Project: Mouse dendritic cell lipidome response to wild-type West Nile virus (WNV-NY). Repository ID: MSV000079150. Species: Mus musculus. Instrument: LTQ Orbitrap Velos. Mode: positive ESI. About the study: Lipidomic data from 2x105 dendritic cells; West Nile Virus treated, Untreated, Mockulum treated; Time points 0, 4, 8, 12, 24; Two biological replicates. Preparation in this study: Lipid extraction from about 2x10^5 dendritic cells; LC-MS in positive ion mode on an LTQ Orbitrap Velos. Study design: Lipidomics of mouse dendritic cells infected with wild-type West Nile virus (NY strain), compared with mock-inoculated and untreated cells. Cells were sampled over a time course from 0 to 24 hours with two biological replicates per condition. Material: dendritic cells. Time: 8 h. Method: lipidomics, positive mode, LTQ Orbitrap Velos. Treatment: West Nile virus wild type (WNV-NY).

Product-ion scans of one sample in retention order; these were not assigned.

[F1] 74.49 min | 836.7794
strong (>30%): 537.5046 549.5238 551.5345 563.5316 565.5449 577.5338
medium (5-30%): 535.4854 564.3185 579.5271 591.5444 819.8639
weak (<5%): 523.5425 538.1114 566.2325

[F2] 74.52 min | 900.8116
strong (>30%): 601.5739 603.5792 883.8892
medium (5-30%): 599.5531 600.6943 602.6001 605.6379 627.7277 629.5667 865.8694 882.9783 900.8218
weak (<5%): 575.5496 616.8024

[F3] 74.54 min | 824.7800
strong (>30%): 537.5256 551.4956 565.5548
medium (5-30%): 523.5917 579.5862
weak (<5%): 552.6257 553.6008

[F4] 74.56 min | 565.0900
strong (>30%): 309.3857 371.0708 509.3312 546.6108 547.6539
medium (5-30%): 237.1846 238.2338 253.1950 255.2757 270.2677 281.3028 327.3391 335.3024 548.5541

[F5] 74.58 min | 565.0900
strong (>30%): 237.2265 255.3219 309.3784 371.0421 509.2785 546.5345 547.6063
medium (5-30%): 253.2997 256.2005 281.3487 283.3199 335.1878 529.2951 548.5066

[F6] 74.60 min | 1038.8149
strong (>30%): 985.8934 1003.8346
medium (5-30%): 1021.0355
weak (<5%): 1004.8928 1008.7019 1020.0845

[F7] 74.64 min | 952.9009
strong (>30%): 845.6797 863.5707 875.6580 905.6311 934.9216 935.8657
medium (5-30%): 447.6542 605.8043 621.3137 651.5312 700.4657 701.1725 874.6122 906.6562

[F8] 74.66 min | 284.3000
strong (>30%): 158.1694 249.2409 256.2793 266.2510 267.2852
medium (5-30%): 127.1380 170.1209 222.9493 228.2829 238.2035 242.2021 248.2933
weak (<5%): 159.0842 187.0743

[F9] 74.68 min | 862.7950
strong (>30%): 563.5394 577.5681 589.5610 591.6268
medium (5-30%): 537.5188 561.6232 565.5847 575.6176 603.6089 605.6240 845.8787
weak (<5%): 549.5380 617.5953 845.0896

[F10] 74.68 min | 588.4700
strong (>30%): 96.8929 100.1291 126.1675 128.1080 142.1240 158.0482

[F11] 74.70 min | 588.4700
strong (>30%): 142.1428 570.4879 571.5874
medium (5-30%): 128.0949 400.2658 447.2383 448.5430 461.7047 462.5526 475.4232 528.4313 529.3823 546.6859 553.7031

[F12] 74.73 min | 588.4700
strong (>30%): 142.1139 570.5320 571.5413
medium (5-30%): 128.1362 292.3640 420.3791 440.9230 483.4337 511.2342 521.6038 528.5127 552.3289 553.5870 560.8060

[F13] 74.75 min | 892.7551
strong (>30%): 593.6605 607.7296 621.7343 636.7661 640.4275 857.6200 875.1313 875.9927
medium (5-30%): 521.6457 591.6117 597.6780 605.6755 619.7272 635.7993

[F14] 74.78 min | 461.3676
strong (>30%): 85.1053 99.0746 141.0318 289.0619 303.1249 307.1931 321.1733
medium (5-30%): 83.1073 113.1374 149.0048 443.3921
weak (<5%): 287.3173 419.4478 444.4907

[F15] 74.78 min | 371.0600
strong (>30%): 195.0384
medium (5-30%): 116.9694 268.9529 311.0004 329.0112 371.0588
weak (<5%): 118.9851 159.0167 353.0479

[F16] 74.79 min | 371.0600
strong (>30%): 329.0418
medium (5-30%): 129.0500 195.0327 259.1970 295.0643 311.0097 353.1007 355.0922
weak (<5%): 147.1002 161.0491 237.0508 241.1372 268.9809 329.7552

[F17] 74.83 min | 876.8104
strong (>30%): 577.5950 603.6199
medium (5-30%): 575.6177 579.6013 605.6534 859.8965
weak (<5%): 591.7700

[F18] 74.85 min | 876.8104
strong (>30%): 577.5637 603.5746
medium (5-30%): 575.5571 579.5870 605.6774 859.7748
weak (<5%): 549.5215 578.3960 591.6428

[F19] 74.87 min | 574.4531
strong (>30%): 128.0621 447.4729 556.5747 557.5712
medium (5-30%): 142.0969 245.2369 293.1243 323.1218 348.2140 433.0336 529.4867 538.4748 539.5472 555.8822

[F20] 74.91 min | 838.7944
strong (>30%): 551.5497 565.5571
medium (5-30%): 537.5580 579.5681 593.5940 791.7043
weak (<5%): 523.5597 566.5306 761.5814 838.8043

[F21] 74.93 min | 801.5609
strong (>30%): 219.1488
medium (5-30%): 203.1550 548.5591 549.4244 560.2227 728.4009 782.8660 783.8392 784.6123
weak (<5%): 220.0027 547.3644 573.5797 765.8842 773.4150

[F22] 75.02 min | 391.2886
strong (>30%): 148.9711 279.0892
medium (5-30%): 113.0679 167.0449 261.1276 373.2716 374.3275
weak (<5%): 233.0764 251.2375 275.1604 289.0986 331.2618 333.2379 349.2538

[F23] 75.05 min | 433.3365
strong (>30%): 98.9853 149.0249
medium (5-30%): 210.9527
weak (<5%): 138.9906 143.9528 162.0510 166.9466 208.9560 223.0372 232.2022 258.2811 299.7192 389.8634 412.1701

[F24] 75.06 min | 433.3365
strong (>30%): 127.0512 141.0648 275.0597 289.0996 320.9174 322.9068
medium (5-30%): 149.0627 293.2594 307.1473 319.0183 321.9336 415.3534 416.3116
weak (<5%): 323.9807

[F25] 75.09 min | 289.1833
strong (>30%): 172.9733 174.9162
medium (5-30%): 98.9854 106.0871 116.9101 121.0295 125.0014 132.9052 144.9413 160.9786 162.9762 179.0736 190.9856 224.9668

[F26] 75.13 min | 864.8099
strong (>30%): 563.5244 565.5431 577.5972 591.5609 593.5807
medium (5-30%): 537.4746 549.6276 551.5071 579.6279 605.6525 607.6250 619.6492 621.6240 847.8864

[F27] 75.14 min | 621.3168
strong (>30%): 621.3163
medium (5-30%): 215.1454 223.0541 271.2084 279.1173 335.1803 427.0680 433.1584 453.1276 509.1901 565.2526
weak (<5%): 147.1185 159.0821 243.1765

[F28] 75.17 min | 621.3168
strong (>30%): 509.1655 565.2707
medium (5-30%): 241.1783 271.1651 279.0125 335.1388 427.1877 433.1507
weak (<5%): 159.0574 215.1001 453.1916 603.5768

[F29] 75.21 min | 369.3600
strong (>30%): 135.0901 147.0720 161.1581 189.1197 203.1626 215.2354 233.2189 243.2237 257.2460 259.2246 287.2859 327.1827
medium (5-30%): 149.0902 217.2606

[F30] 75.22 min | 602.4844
strong (>30%): 110.1482 142.1254 170.9254 225.2427 235.7659 398.8694 445.3341

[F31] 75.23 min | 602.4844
strong (>30%): 156.0873 584.5962 585.6396
medium (5-30%): 142.0629 215.2424 265.2270 266.8920 297.1946 329.2688 414.2995 555.5543 566.7349 567.5574 593.9841

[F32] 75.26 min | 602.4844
strong (>30%): 584.6246 585.5472
medium (5-30%): 191.1717 283.1640 289.3382 447.4532 462.2014 463.3159 549.7153 555.3073 560.6505 566.5398 591.4562 594.0467

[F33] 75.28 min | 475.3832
strong (>30%): 141.0953 155.1182 169.1488 289.1530 303.1350 307.2101 317.2775 335.1204 419.2621 457.4167 458.2989
medium (5-30%): 149.0424 237.1523 363.2290

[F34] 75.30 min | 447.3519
strong (>30%): 141.0763 289.1086 307.1448
medium (5-30%): 85.0958 99.1389 149.0057
weak (<5%): 167.0587

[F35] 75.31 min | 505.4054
strong (>30%): 487.4147 488.4277
medium (5-30%): 135.1623 235.2203 245.2006 253.0015 281.2049 393.3228 435.4149 449.4615 463.5355 469.4479 486.7490 497.2802

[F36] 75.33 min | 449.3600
strong (>30%): 141.0700 142.0699 289.1992 290.1939 291.1479 308.1609 309.2673
medium (5-30%): 143.1764 149.0393 307.2968 431.4559 432.2567
weak (<5%): 150.0635 430.4113

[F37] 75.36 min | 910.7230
strong (>30%): 531.5321 607.5929 608.7571 609.6921 626.6816 628.7699 693.6165 849.2982 860.4305 876.0890 888.2181 892.9169
medium (5-30%): 527.2933 623.4609

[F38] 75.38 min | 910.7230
strong (>30%): 608.6218 609.5907 626.7935 847.4908 893.0107 893.9701
medium (5-30%): 593.5336 597.5804 628.4900 728.2836 748.9395 850.7473 863.7480 877.4985

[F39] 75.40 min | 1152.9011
strong (>30%): 985.9491 1057.8566 1087.8887 1117.8461
medium (5-30%): 1003.9440 1075.8955 1134.4933 1135.3325 1136.0863
weak (<5%): 577.3784 1088.8373 1092.6797 1100.0707 1105.9369

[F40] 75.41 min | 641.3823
strong (>30%): 99.0240 130.8844 146.8278 166.1393 195.0391 196.1708 240.9404 273.1064 283.2659 302.7666 338.7519 345.0935 387.9207 528.8366

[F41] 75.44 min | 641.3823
strong (>30%): 195.0325 623.6491 624.6041
medium (5-30%): 191.1673 353.3681 388.9420 457.5061 529.0295 581.3870 583.5067 584.9941 597.6201 618.6271 622.9448

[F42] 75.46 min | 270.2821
strong (>30%): 158.1820 252.2820
medium (5-30%): 210.1451 253.1274
weak (<5%): 123.0820 139.1265 158.8915 165.1747 207.1139 213.2634 224.2247 226.2137 227.1788 238.0283

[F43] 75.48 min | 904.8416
strong (>30%): 603.5745 605.6659
medium (5-30%): 577.5406 604.5944 607.7710 631.6993 633.7090 887.8198
weak (<5%): 521.6331 575.5243 579.7112 606.8246 661.6620 886.8724

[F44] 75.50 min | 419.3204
strong (>30%): 127.0495 149.0140 275.0582
medium (5-30%): 113.0033 141.1343 261.1115 279.1230 289.2237 293.2259 307.2904 375.7036 392.3439 401.3528 402.2283

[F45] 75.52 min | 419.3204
strong (>30%): 127.1412 275.1422 401.3102
medium (5-30%): 107.0545 141.1848 149.0196 261.1565 279.1407 289.1839 293.1260 307.2112 363.2680 402.3311 410.2501

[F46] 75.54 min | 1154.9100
strong (>30%): 987.8663 1089.8899 1119.8835
medium (5-30%): 987.0935 1005.7965 1059.8062 1077.8702 1101.8413 1136.2756 1137.3408 1138.0905
weak (<5%): 578.4946 986.0951 1121.0740

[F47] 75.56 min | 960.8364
strong (>30%): 439.2402 673.5141 691.5255 943.8054
medium (5-30%): 229.0036 239.0250 255.0199 259.0128 309.2820 437.2269 457.2475 491.3085 709.5343 925.7925

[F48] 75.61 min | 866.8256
strong (>30%): 565.5629 579.5819 593.5895 607.6047
medium (5-30%): 509.4898 523.5002 537.4634 551.5271 614.7102 621.6387 635.6321 649.7554
weak (<5%): 481.5056 848.8704

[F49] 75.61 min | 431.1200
strong (>30%): 98.9853 208.9553
medium (5-30%): 210.9521 316.9285 320.9219 361.0299 413.0813
weak (<5%): 318.9261

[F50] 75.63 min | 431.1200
strong (>30%): 237.0222 319.0086 320.8527
medium (5-30%): 208.9509 210.9218 342.9832 371.1012 375.2148 412.3952 413.2259 414.3078
weak (<5%): 311.3419 321.6531 341.0385

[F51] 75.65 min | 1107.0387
strong (>30%): 805.8224 833.7900 861.9569
medium (5-30%): 889.8672 1089.3186
weak (<5%): 1079.3625 1088.4677

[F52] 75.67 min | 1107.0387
strong (>30%): 805.8180 833.8573 861.9341
medium (5-30%): 1089.2026
weak (<5%): 806.9657 834.5179 889.9231

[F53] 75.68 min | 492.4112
strong (>30%): 104.1099 207.8854 307.8038

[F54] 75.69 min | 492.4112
strong (>30%): 447.3354
medium (5-30%): 474.4286 475.4453
weak (<5%): 289.3255 432.4375 433.3567

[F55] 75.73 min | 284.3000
strong (>30%): 158.1592 249.2634 256.3056 266.1833 267.2598
medium (5-30%): 172.1886 223.0534 224.2187
weak (<5%): 142.1808 186.2265 196.2412 226.2476 241.2411 242.2384

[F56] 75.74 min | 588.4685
strong (>30%): 103.0910 128.1081 142.1240 146.0142 159.8323 437.9275 449.2282 496.7107 576.2863

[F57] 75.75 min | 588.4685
strong (>30%): 142.0633 570.5466 571.5478
medium (5-30%): 128.1004 283.2509 397.3795 406.7554 447.4549 452.4756 462.2073 506.5532 528.4867 529.8987 566.8688

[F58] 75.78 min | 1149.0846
strong (>30%): 847.8506 861.8884 875.9049
medium (5-30%): 889.9973 904.0057
weak (<5%): 848.5099 877.0068 896.0770 925.6549 938.7556 939.7994 1130.4379 1131.3263 1132.2568

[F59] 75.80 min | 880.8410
strong (>30%): 579.5520 607.5934
medium (5-30%): 551.5603 593.6698 621.6190 635.6405
weak (<5%): 495.6027 523.5781 565.6290 608.4081

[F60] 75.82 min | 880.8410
strong (>30%): 579.5634 607.5820
medium (5-30%): 551.5349 621.5930 635.6237
weak (<5%): 495.4345 523.5349 593.6459 649.7397

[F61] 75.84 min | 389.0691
strong (>30%): 371.3198 372.2771
medium (5-30%): 166.9109 177.0843 199.1870 233.2870 249.2838 277.2219 279.1641 329.1877 344.0643 346.2665 347.2639 361.2073

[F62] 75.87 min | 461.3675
strong (>30%): 99.0933 141.0756 155.1273 289.1209 303.0817 307.2067 321.2123
medium (5-30%): 83.1184 113.1411 149.0895 443.3304 444.3860
weak (<5%): 167.0892 401.3874

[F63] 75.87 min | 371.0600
strong (>30%): 195.0382
medium (5-30%): 116.9692 268.9527 311.0001 329.0107 371.0585
weak (<5%): 159.0166 161.0323 192.8994 353.0478

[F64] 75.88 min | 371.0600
strong (>30%): 329.0167 355.0786
medium (5-30%): 129.0183 147.0497 195.0346 241.1064 259.1917 294.9928 311.1030 353.1436
weak (<5%): 161.0472 203.1533 260.3024 288.3182

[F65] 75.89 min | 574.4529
strong (>30%): 128.1083
medium (5-30%): 153.0294 155.8436 184.9590 225.8297 250.1380 252.8896 297.6879 308.7913 333.7198 344.0891 561.0107

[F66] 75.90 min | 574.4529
strong (>30%): 128.1036 447.4077 556.5638 557.4684
medium (5-30%): 260.1947 281.2388 310.3217 318.3600 363.1519 434.3638 514.4670 518.4846 539.4089 558.5798

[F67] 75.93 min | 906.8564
strong (>30%): 605.6256 607.6338 635.6688
medium (5-30%): 521.5828 549.6570 577.7089 621.6730 633.7306 647.7100 649.7606 661.8142 663.7754 888.8457 889.9882

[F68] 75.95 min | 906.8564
strong (>30%): 605.6689 607.6290 635.6874 661.7769
medium (5-30%): 521.6127 549.5450 577.5718 606.7992 621.6473 633.7085 647.7397 649.8186 663.7614 889.8632

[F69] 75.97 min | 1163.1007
strong (>30%): 861.8783 889.8940
medium (5-30%): 918.0159 1163.0922
weak (<5%): 890.6365 1145.2194

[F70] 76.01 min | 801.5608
strong (>30%): 219.0808
medium (5-30%): 203.0806 728.4167 782.8208 783.7292 784.5001
weak (<5%): 504.4426 505.6768 548.4053 549.3389 560.2650 741.6897

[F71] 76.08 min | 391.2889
strong (>30%): 148.9958 279.0897
medium (5-30%): 167.0570 261.1027 373.4128
weak (<5%): 141.0865 177.1150 233.0788 247.0942 260.1867 279.8691 289.2548 331.3780 374.3281

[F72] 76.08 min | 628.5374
strong (>30%): 95.0862 166.8604 167.1287 278.1730 368.8821 378.7271 382.3958 388.1290 452.9801 529.5192 582.6573 583.5435

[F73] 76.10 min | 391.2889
strong (>30%): 149.0322 279.1645
medium (5-30%): 113.0763 167.1141 233.2188 251.1957 261.1800 373.4319 374.3743
weak (<5%): 275.0904 289.1915 331.2908 335.3680 349.2881

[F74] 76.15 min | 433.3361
strong (>30%): 98.9852 149.0248
medium (5-30%): 208.9553 210.9518
weak (<5%): 105.1153 133.9638 143.8117 172.0694 268.9653 286.1467 367.1170

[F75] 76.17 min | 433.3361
strong (>30%): 127.0917 141.1438 275.1714 289.1422 320.9276 322.9359
medium (5-30%): 99.0880 149.0131 274.2092 293.1992 307.2058 319.0326 415.3791 416.3691

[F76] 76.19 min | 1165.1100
strong (>30%): 862.9250 863.9172 890.9719 891.9287
medium (5-30%): 861.9083 890.0216 919.9744
weak (<5%): 892.6072 1146.6443

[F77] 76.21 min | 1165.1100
strong (>30%): 862.9258 863.8965 890.9047 891.9352
medium (5-30%): 861.8938 889.9597 919.9229
weak (<5%): 864.7894 918.8744 1147.3331

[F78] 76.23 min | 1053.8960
strong (>30%): 755.7256 783.7296 1036.2083
medium (5-30%): 405.2774 417.4244 431.3319 449.4822 531.4611 671.6797 699.6567 701.4760 802.4474 993.5498 1018.0519

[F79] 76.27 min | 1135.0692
strong (>30%): 833.8386 861.8752
medium (5-30%): 889.8865
weak (<5%): 862.6458 1117.2974

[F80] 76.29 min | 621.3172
strong (>30%): 509.2438 565.2939
medium (5-30%): 241.2681 271.2056 335.1718 427.1991 433.1879
weak (<5%): 215.0763 279.0933 453.1522 603.6387

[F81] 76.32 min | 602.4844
strong (>30%): 95.0862 128.1083 131.8866 141.9654 142.1237 253.1334 270.7602 309.7908 424.6652 467.9148 528.0286 574.5474

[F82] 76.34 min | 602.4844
strong (>30%): 156.1314 584.1022 584.7864 585.5369
medium (5-30%): 142.0914 342.7795 414.2926 453.5262 476.2974 542.5473 551.7645 556.7388 569.1838 591.2365

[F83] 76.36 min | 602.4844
strong (>30%): 156.1561 462.2822 584.4586 585.5953
medium (5-30%): 142.1395 283.2682 346.2983 399.4676 407.3727 476.4727 542.6099 543.8488 546.4340 555.3497

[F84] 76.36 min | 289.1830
strong (>30%): 172.9734 174.9163
medium (5-30%): 98.9852 106.0869 116.9100 121.0297 125.0014 144.9411 162.9752 190.9835 224.9689 226.9652 229.0361 232.9916

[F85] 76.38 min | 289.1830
strong (>30%): 177.1754 229.0909 271.2238 272.1851
medium (5-30%): 153.1959 163.0457 175.1568 191.1356 230.0314 230.9171 233.1417 245.2144 247.2755 269.2865

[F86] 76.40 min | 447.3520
strong (>30%): 141.0798 289.0743 307.2434
medium (5-30%): 85.0966 99.1075 149.0299

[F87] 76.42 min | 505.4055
strong (>30%): 487.4554 488.3136
medium (5-30%): 191.1351 209.0739 225.2217 227.1519 235.2330 253.0911 295.3105 321.0844 407.3769 447.3556 463.2635 470.4732

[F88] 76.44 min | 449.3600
strong (>30%): 85.0836 141.1075 142.1114 289.1625 290.1432 291.1903 308.1268 309.2704
medium (5-30%): 86.0872 99.0792 143.0887 149.0057 307.2002 431.5119

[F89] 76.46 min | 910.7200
strong (>30%): 608.6923 609.6096 665.7589
medium (5-30%): 524.6289 525.6448 552.5836 579.8737 607.6194 636.7576 637.6650 650.6754 651.7377 664.8760 892.9987

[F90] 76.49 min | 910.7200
strong (>30%): 607.6425 608.6205 609.6085 636.6727 637.7125
medium (5-30%): 497.6554 523.5244 525.6044 635.7675 650.6354 651.7826 664.7723 665.7009 892.9344

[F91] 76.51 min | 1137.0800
strong (>30%): 834.9886 835.8630 862.9612 863.9547
medium (5-30%): 309.3833 834.1941 890.9948 891.9916 1119.3240 1120.1462
weak (<5%): 861.9329 919.9896 1051.9381 1101.3442
